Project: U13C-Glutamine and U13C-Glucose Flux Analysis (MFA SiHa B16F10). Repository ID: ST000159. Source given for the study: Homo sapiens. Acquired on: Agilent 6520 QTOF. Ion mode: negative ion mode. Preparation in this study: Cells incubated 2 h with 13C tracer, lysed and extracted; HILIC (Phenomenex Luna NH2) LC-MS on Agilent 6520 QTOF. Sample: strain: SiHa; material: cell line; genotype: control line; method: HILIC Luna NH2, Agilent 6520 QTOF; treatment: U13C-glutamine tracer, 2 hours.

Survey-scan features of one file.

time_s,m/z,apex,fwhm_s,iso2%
764,434.858,1.4e3,68,-
765,400.867,2.7e3,66,-
765,164.972,2.1e3,61,-
765,238.958,1.5e3,32,-
765,258.926,1.4e3,9,-
766,180.954,1.5e3,39,-
766,440.878,1.3e3,10,-
767,280.969,1.9e3,27,-
767,158.953,1.1e3,9,-
767,291.096,1.0e3,8,-
768,138.944,2.7e3,66,-
768,230.926,1.5e3,43,-
771,211.073,1.1e3,22,-
772,314.927,1.9e3,66,-
773,253.023,1.6e3,88,-
773,192.070,1.6e3,15,-
774,331.267,1.2e3,93,-
775,176.929,2.5e3,84,-
775,247.039,2.5e3,30,-
776,134.973,2.4e3,65,-
776,345.013,1.7e3,12,-
776,222.928,1.7e3,56,-
776,216.922,1.6e3,57,-
776,202.055,1.4e3,16,-
776,235.182,1.2e3,40,-
776,298.925,1.1e3,4,-
776,344.868,1.1e3,52,-
777,416.268,1.2e3,81,-
777,186.973,1.0e3,40,-
778,314.922,1.5e3,8,-
780,247.044,2.1e3,20,-
780,254.907,2.0e3,38,-
780,227.201,1.0e3,35,-
781,230.928,1.6e3,27,-
781,198.909,1.2e3,12,-
782,193.055,1.6e3,126,-
783,162.962,1.4e3,60,-
783,158.950,1.2e3,29,-
784,322.887,1.2e3,38,-
784,350.871,1.2e3,34,-
785,233.923,1.5e3,33,-
786,192.070,1.5e3,20,-
786,204.914,1.4e3,54,-
787,164.968,1.5e3,8,-
787,285.045,1.3e3,18,-
787,275.105,1.3e3,23,-
787,196.994,1.1e3,27,-
788,261.127,1.0e3,63,-
788,432.262,1.0e3,44,-
789,286.906,1.2e3,12,-
789,234.925,1.2e3,30,-
789,202.056,1.0e3,17,-
790,310.902,1.1e3,5,-
790,137.936,1.0e3,7,-
791,233.047,1.6e3,71,-
792,285.100,1.9e3,64,-
792,253.020,1.8e3,7,-
792,180.955,1.1e3,12,-
792,334.062,1.1e3,13,-
793,235.180,1.1e3,6,-
793,249.040,1.1e3,9,-
794,285.048,1.4e3,21,-
794,120.037,1.4e3,17,-
794,1041.037,1.2e3,13,-
794,369.955,1.1e3,16,-
795,299.969,1.6e3,15,-
795,214.033,1.2e3,8,-
795,409.945,1.1e3,12,-
796,155.012,2.1e3,24,-
796,198.021,2.0e3,15,-
796,365.942,1.4e3,14,-
796,327.980,1.2e3,7,-
796,197.007,1.1e3,4,-
797,705.992,1.6e3,108,-
797,240.028,1.5e3,12,-
798,263.991,1.8e3,11,-
800,259.978,3.1e3,15,-
800,236.018,2.6e3,15,-
800,156.020,2.5e3,22,-
800,276.001,1.3e3,13,-
801,271.985,1.8e3,13,-
801,214.035,1.7e3,25,-
801,352.055,1.5e3,20,-
801,375.023,1.0e3,19,-
802,279.011,2.3e3,21,-
802,157.025,2.3e3,15,-
802,227.103,1.3e3,14,-
803,309.034,3.2e3,15,-
803,240.032,1.8e3,9,-
803,327.984,1.5e3,8,-
803,292.070,1.4e3,15,-
803,294.076,1.4e3,13,-
803,322.095,1.2e3,5,-
804,71.016,1.5e3,21,-
804,461.104,1.0e3,12,-
805,349.046,3.0e3,20,-
805,330.073,2.0e3,18,-
805,331.067,1.9e3,13,-
805,339.042,1.4e3,10,-
806,290.061,3.0e3,15,-
806,91.053,2.0e3,18,-
806,509.080,1.5e3,14,-
806,505.067,1.4e3,16,-
806,465.120,1.4e3,13,-
806,312.047,1.0e3,14,-
807,354.062,3.1e3,19,-
807,213.039,2.8e3,13,-
807,114.022,2.5e3,20,-
807,504.069,1.5e3,14,-
807,329.067,1.4e3,12,-
807,106.073,1.3e3,10,-
807,500.051,1.3e3,13,-
808,348.043,2.1e3,22,-
808,341.996,1.2e3,14,-
809,303.074,3.2e3,18,-
809,514.066,1.3e3,13,-
810,326.062,2.5e3,22,-
810,524.099,2.0e3,15,-
810,169.034,1.9e3,16,-
810,74.026,1.6e3,17,-
810,523.093,1.5e3,20,-
810,497.101,1.4e3,20,-
810,117.018,1.2e3,15,-
810,492.084,1.1e3,14,-
811,102.058,2.1e3,19,-
811,189.021,1.1e3,12,-
812,302.071,2.5e3,18,-
812,184.005,1.0e3,14,-
813,250.032,2.0e3,34,-
814,322.103,3.2e3,19,-
814,309.092,2.8e3,21,-
814,519.083,2.4e3,21,-
815,129.039,2.9e3,21,-
815,170.035,2.2e3,27,-
815,255.048,2.1e3,18,-
815,555.078,1.7e3,17,-
815,156.949,1.3e3,6,-
816,316.086,3.3e3,16,-
816,285.999,1.6e3,35,-
816,363.069,1.6e3,11,-
816,528.098,1.4e3,7,-
817,367.072,2.8e3,21,-
817,233.066,2.7e3,21,-
817,255.046,2.4e3,11,-
817,228.050,1.9e3,22,-
817,347.015,1.8e3,9,-
817,130.043,1.7e3,21,-
817,360.049,1.6e3,13,-
817,184.002,1.4e3,23,-
818,533.096,2.8e3,17,-
818,560.093,2.1e3,13,-
818,106.070,1.9e3,16,-
818,543.127,1.8e3,15,-
818,172.041,1.7e3,18,-
818,536.106,1.4e3,10,-
819,336.075,1.7e3,9,-
819,341.995,1.6e3,17,-
819,385.050,1.4e3,8,-
820,317.087,2.4e3,18,-
820,254.959,1.9e3,7,-
820,174.056,1.1e3,20,-
821,358.053,2.1e3,15,-
821,404.056,1.2e3,19,-
822,169.031,2.7e3,18,-
822,362.057,2.5e3,21,-
822,341.085,2.0e3,20,-
822,291.014,1.9e3,6,-
822,380.037,1.9e3,17,-
823,152.062,2.0e3,14,-
823,189.018,1.6e3,18,-
823,211.028,1.0e3,19,-
825,404.050,1.2e3,8,-
825,982.994,1.1e3,6,-
826,836.152,1.5e3,19,-
826,319.001,1.4e3,18,-
827,273.993,3.1e3,19,-
827,255.044,1.9e3,6,-
828,233.057,1.7e3,7,-
828,277.008,1.5e3,17,-
828,831.135,1.4e3,16,-
828,185.091,1.1e3,32,-
828,208.933,1.1e3,6,-
829,177.034,1.3e3,9,-
829,858.136,1.1e3,16,-
829,313.987,1.0e3,10,-
831,724.075,1.3e3,20,-
833,196.996,1.2e3,9,-
834,285.046,1.6e3,9,-
834,208.067,1.5e3,24,-
835,325.028,1.1e3,11,-
836,243.043,3.0e3,15,-
836,967.006,1.0e3,11,-
837,684.083,2.6e3,20,-
837,177.039,1.9e3,39,-
837,289.059,1.5e3,20,-
837,195.048,1.4e3,13,-
838,228.932,2.2e3,31,-
838,255.234,1.7e3,113,-
838,664.107,1.0e3,19,-
839,249.034,1.2e3,11,-
841,294.900,1.9e3,11,-
843,192.070,1.9e3,51,-
843,173.107,1.6e3,15,-
843,202.053,1.2e3,38,-
844,150.938,1.0e3,8,-
845,447.275,1.3e3,25,-
846,405.158,2.0e3,73,-
846,285.048,1.6e3,47,-
846,186.973,1.1e3,13,-
846,198.913,1.0e3,28,-
847,254.908,1.4e3,32,-
848,263.006,1.8e3,70,-
848,255.232,1.4e3,8,-
849,124.964,1.1e3,39,-
849,274.057,1.1e3,11,-
850,216.921,1.4e3,41,-
850,293.891,1.1e3,14,-
851,176.929,2.6e3,42,-
852,254.959,2.8e3,27,-
852,196.994,2.3e3,29,-
853,289.064,1.7e3,16,-
853,235.182,1.2e3,48,-
853,186.975,1.2e3,36,-
853,232.062,1.1e3,40,-
854,249.034,1.6e3,14,-
855,98.953,3.0e3,52,-
855,233.048,2.7e3,40,-
855,432.263,1.5e3,37,-
855,361.188,1.1e3,37,-
855,475.297,1.0e3,51,-
856,208.070,1.9e3,29,-
856,263.010,1.7e3,22,-
856,204.913,1.6e3,32,-
857,138.942,2.7e3,40,-
857,306.074,1.1e3,27,-
858,134.973,2.5e3,76,-
858,253.021,2.1e3,59,-
858,288.910,1.3e3,21,-
858,274.053,1.2e3,28,-
859,234.923,2.4e3,42,-
859,198.962,1.6e3,30,-
859,285.097,1.5e3,8,-
859,173.107,1.5e3,8,-
859,198.910,1.1e3,17,-
861,255.231,1.7e3,11,-
861,150.935,1.4e3,29,-
862,416.268,1.5e3,52,-
862,345.089,1.2e3,28,-
862,291.100,1.1e3,12,-
862,293.888,1.0e3,8,-
864,118.957,1.0e3,9,-
866,441.133,1.2e3,57,-
866,236.919,1.1e3,15,-
868,196.927,1.9e3,11,-
868,399.987,1.3e3,29,-
868,218.913,1.2e3,7,-
869,118.953,1.8e3,21,-
869,178.973,1.3e3,12,-
869,218.911,1.2e3,18,-
869,415.985,1.1e3,25,-
870,136.044,2.8e3,28,-
870,561.070,2.1e3,19,-
870,289.059,1.2e3,22,-
870,327.022,1.1e3,40,-
871,358.015,2.0e3,15,-
871,183.061,1.3e3,20,-
871,297.105,1.2e3,19,-
871,459.303,1.1e3,38,-
871,379.997,1.0e3,17,-
872,152.012,2.6e3,25,-
872,256.898,2.6e3,27,-
872,152.932,1.2e3,44,-
872,198.957,1.2e3,10,-
872,288.117,1.1e3,6,-
872,328.162,1.1e3,8,-
872,390.135,1.1e3,18,-
873,358.111,2.2e3,25,-
873,274.904,2.0e3,6,-
873,425.145,1.2e3,10,-
874,280.040,2.9e3,19,-
874,644.178,2.2e3,13,-
874,214.932,1.6e3,10,-
874,548.194,1.6e3,16,-
874,449.107,1.5e3,18,-
874,443.116,1.1e3,22,-
874,240.955,1.0e3,15,-
874,150.077,1.0e3,34,-
875,461.289,1.2e3,43,-
875,322.016,1.1e3,11,-
875,458.190,1.1e3,17,-
876,123.993,3.3e3,27,-
876,169.047,2.3e3,22,-
876,348.889,1.3e3,29,-
876,443.107,1.3e3,11,-
876,343.092,1.1e3,18,-
876,257.112,1.0e3,13,-
878,196.927,1.9e3,8,-
879,157.124,1.4e3,128,-
881,195.047,3.1e3,49,-
881,306.070,2.6e3,17,-
881,304.114,1.3e3,17,-
881,285.049,1.2e3,4,-
881,265.146,1.1e3,19,-
882,274.898,1.6e3,10,-
882,473.289,1.2e3,49,-
882,289.064,1.2e3,12,-
883,272.875,1.4e3,25,-
883,345.090,1.1e3,14,-
883,314.526,1.0e3,15,-
884,449.287,1.4e3,71,-
884,309.131,1.1e3,13,-
885,447.273,1.5e3,65,-
886,138.941,2.9e3,37,-
887,211.076,1.1e3,10,-
888,288.914,2.7e3,41,-
888,285.098,2.0e3,56,-
888,416.272,1.1e3,9,-
889,247.047,2.4e3,19,-
889,188.939,1.6e3,22,-
889,289.113,1.5e3,14,-
889,155.061,1.0e3,66,-
890,325.024,2.2e3,28,-
890,214.920,1.9e3,15,-
890,433.291,1.5e3,92,-
890,294.894,1.4e3,14,-
891,247.045,2.9e3,70,-
891,254.961,1.7e3,30,-
891,258.039,1.6e3,12,-
891,192.071,1.4e3,44,-
891,196.993,1.2e3,42,-
891,318.147,1.1e3,37,-
892,249.034,1.6e3,35,-
892,364.889,1.5e3,20,-
892,327.020,1.2e3,17,-
892,304.062,1.1e3,18,-
893,150.937,1.6e3,25,-
893,270.884,1.5e3,21,-
893,235.180,1.1e3,7,-
893,216.921,1.0e3,17,-
894,234.922,3.0e3,21,-
894,253.020,1.8e3,29,-
894,293.891,1.8e3,24,-
894,275.112,1.7e3,4,-
895,210.924,2.8e3,30,-
895,122.979,2.3e3,4,-
895,283.264,1.6e3,101,-
895,274.884,1.5e3,25,-
897,294.890,1.7e3,29,-
897,249.031,1.5e3,8,-
897,432.263,1.3e3,78,-
899,314.026,2.3e3,20,-
899,264.007,1.4e3,29,-
899,275.107,1.3e3,6,-
899,196.917,1.1e3,8,-
901,167.997,1.6e3,17,-
901,351.183,1.1e3,23,-
901,265.005,1.0e3,35,-
902,211.079,1.3e3,11,-
903,511.124,1.9e3,21,-
903,122.974,1.8e3,26,-
906,570.088,2.1e3,20,-
906,275.103,1.8e3,11,-
906,238.083,1.1e3,13,-
907,184.109,1.8e3,23,-
907,145.059,1.8e3,12,-
907,211.081,1.4e3,28,-
907,262.085,1.3e3,17,-
907,349.050,1.2e3,29,-
907,818.208,1.0e3,12,-
908,216.098,1.4e3,23,-
909,277.108,2.5e3,24,-
909,179.045,2.0e3,23,-
909,198.088,1.9e3,19,-
909,141.064,1.8e3,6,-
909,372.022,1.5e3,39,-
909,796.225,1.5e3,16,-
909,461.283,1.1e3,7,-
910,210.088,3.2e3,22,-
910,695.081,2.6e3,21,22
910,153.067,2.3e3,25,-
910,387.996,2.0e3,23,-
910,640.159,1.9e3,17,-
910,199.075,1.5e3,13,-
910,613.161,1.4e3,13,-
910,674.098,1.3e3,22,-
911,146.045,2.4e3,16,-
911,155.082,2.3e3,24,-
911,167.045,2.3e3,17,-
911,679.106,2.1e3,19,-
911,154.028,1.9e3,21,-
911,127.052,1.4e3,20,-
911,331.063,1.2e3,22,-
911,566.004,1.1e3,25,-
911,659.120,1.1e3,12,-
911,487.031,1.1e3,19,-
911,368.016,1.1e3,17,-
911,152.534,1.0e3,22,-
912,274.091,2.7e3,10,-
912,145.062,2.2e3,22,-
912,141.066,1.7e3,14,-
